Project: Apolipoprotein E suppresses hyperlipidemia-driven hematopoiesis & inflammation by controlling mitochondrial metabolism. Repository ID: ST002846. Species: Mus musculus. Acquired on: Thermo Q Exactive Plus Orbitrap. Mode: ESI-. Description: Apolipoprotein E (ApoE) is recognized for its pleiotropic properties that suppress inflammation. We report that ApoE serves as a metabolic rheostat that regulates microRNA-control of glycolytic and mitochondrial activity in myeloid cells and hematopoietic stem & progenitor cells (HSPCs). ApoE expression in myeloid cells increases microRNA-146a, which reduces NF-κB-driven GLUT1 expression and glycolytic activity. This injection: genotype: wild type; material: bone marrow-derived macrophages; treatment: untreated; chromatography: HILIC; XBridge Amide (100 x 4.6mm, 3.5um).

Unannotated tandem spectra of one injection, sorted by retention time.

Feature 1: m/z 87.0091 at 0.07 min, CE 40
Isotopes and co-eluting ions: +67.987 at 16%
STRONG, above 50% of base peak: 87.0092
MEDIUM, 15-50%: 50.9807, 79.0607

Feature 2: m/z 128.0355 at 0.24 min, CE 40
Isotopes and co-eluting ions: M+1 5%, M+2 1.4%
STRONG, above 50% of base peak: 128.0356
WEAK, below 15%: 82.0304

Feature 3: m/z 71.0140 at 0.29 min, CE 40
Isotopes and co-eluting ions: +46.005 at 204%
STRONG, above 50% of base peak: 71.0140
WEAK, below 15%: 59.9887

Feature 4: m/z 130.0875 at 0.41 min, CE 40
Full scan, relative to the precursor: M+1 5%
STRONG, above 50% of base peak: 130.0876
WEAK, below 15%: 88.0405

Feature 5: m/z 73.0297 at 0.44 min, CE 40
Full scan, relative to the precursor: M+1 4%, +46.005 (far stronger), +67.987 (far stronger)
STRONG, above 50% of base peak: 73.0297
WEAK, below 15%: 63.4695

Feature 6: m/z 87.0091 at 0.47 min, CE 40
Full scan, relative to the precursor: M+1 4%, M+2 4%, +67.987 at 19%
STRONG, above 50% of base peak: 87.0092
MEDIUM, 15-50%: 52.0483, 53.3987, 61.6439, 74.7042

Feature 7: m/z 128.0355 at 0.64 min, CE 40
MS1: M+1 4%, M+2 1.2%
STRONG, above 50% of base peak: 128.0356
WEAK, below 15%: 82.0305

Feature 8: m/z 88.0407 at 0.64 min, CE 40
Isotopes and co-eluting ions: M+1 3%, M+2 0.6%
STRONG, above 50% of base peak: 88.0408
WEAK, below 15%: 52.8280

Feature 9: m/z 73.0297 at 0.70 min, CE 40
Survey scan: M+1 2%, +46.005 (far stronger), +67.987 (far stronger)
STRONG, above 50% of base peak: 58.1785

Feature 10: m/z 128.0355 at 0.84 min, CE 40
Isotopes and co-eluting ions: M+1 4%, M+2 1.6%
STRONG, above 50% of base peak: 128.0357
WEAK, below 15%: 82.0304

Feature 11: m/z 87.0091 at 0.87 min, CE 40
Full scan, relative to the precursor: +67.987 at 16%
STRONG, above 50% of base peak: 87.0090
MEDIUM, 15-50%: 77.3621

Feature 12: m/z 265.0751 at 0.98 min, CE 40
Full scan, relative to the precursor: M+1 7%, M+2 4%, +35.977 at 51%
STRONG, above 50% of base peak: 59.0138
WEAK, below 15%: 61.0181, 85.0300, 87.0456

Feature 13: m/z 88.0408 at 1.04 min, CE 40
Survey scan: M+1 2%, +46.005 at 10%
STRONG, above 50% of base peak: 88.0408
WEAK, below 15%: 66.0292

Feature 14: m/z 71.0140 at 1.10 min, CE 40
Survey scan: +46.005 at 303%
STRONG, above 50% of base peak: 71.0141
WEAK, below 15%: 67.9056

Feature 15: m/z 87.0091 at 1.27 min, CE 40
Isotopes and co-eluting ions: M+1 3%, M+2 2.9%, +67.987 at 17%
STRONG, above 50% of base peak: 87.0092
MEDIUM, 15-50%: 87.0455

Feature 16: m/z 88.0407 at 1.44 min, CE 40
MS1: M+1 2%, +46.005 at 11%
STRONG, above 50% of base peak: 88.0409
WEAK, below 15%: 53.7162, 67.4462, 79.9543

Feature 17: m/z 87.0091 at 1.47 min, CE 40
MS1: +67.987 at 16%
STRONG, above 50% of base peak: 87.0093
MEDIUM, 15-50%: 54.7378, 57.6191, 63.9052, 84.2425

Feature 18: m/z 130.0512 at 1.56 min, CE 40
STRONG, above 50% of base peak: 88.0408
MEDIUM, 15-50%: 130.0511

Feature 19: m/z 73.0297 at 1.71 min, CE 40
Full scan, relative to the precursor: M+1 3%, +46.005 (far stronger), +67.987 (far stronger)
STRONG, above 50% of base peak: 53.3275

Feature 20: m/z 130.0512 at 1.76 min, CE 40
STRONG, above 50% of base peak: 88.0409

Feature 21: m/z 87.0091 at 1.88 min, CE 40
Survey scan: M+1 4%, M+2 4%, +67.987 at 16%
STRONG, above 50% of base peak: 87.0094
MEDIUM, 15-50%: 75.4312, 78.4607, 82.3712

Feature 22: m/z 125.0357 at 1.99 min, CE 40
STRONG, above 50% of base peak: 125.0359
MEDIUM, 15-50%: 50.3222, 57.4687, 64.3650, 96.6420, 103.4761

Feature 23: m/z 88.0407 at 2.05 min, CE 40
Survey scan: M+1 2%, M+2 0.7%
STRONG, above 50% of base peak: 88.0408
WEAK, below 15%: 51.9236, 56.8162, 56.8711, 81.5607, 83.3586

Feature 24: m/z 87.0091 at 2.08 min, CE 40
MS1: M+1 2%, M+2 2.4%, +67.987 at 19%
STRONG, above 50% of base peak: 87.0091
MEDIUM, 15-50%: 51.2094, 58.5098, 63.3841

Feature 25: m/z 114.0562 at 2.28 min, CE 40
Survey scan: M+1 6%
STRONG, above 50% of base peak: 114.0563
WEAK, below 15%: 66.0350, 86.0254, 97.9314

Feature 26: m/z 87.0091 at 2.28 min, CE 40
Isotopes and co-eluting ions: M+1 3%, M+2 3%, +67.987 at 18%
STRONG, above 50% of base peak: 87.0090
MEDIUM, 15-50%: 53.8557, 56.4835, 57.4517, 65.7855, 71.6957

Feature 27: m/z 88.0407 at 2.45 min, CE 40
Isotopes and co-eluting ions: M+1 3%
STRONG, above 50% of base peak: 88.0409
WEAK, below 15%: 72.8847

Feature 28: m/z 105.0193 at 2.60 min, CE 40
STRONG, above 50% of base peak: 72.9934, 105.0195
MEDIUM, 15-50%: 78.0348, 93.8603

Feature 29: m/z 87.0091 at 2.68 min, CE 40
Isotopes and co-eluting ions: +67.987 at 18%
STRONG, above 50% of base peak: 87.0091
MEDIUM, 15-50%: 62.0717, 64.5586, 67.8150

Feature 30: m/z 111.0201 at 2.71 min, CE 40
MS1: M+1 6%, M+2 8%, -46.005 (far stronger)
STRONG, above 50% of base peak: 111.0204
WEAK, below 15%: 68.0237, 85.0071
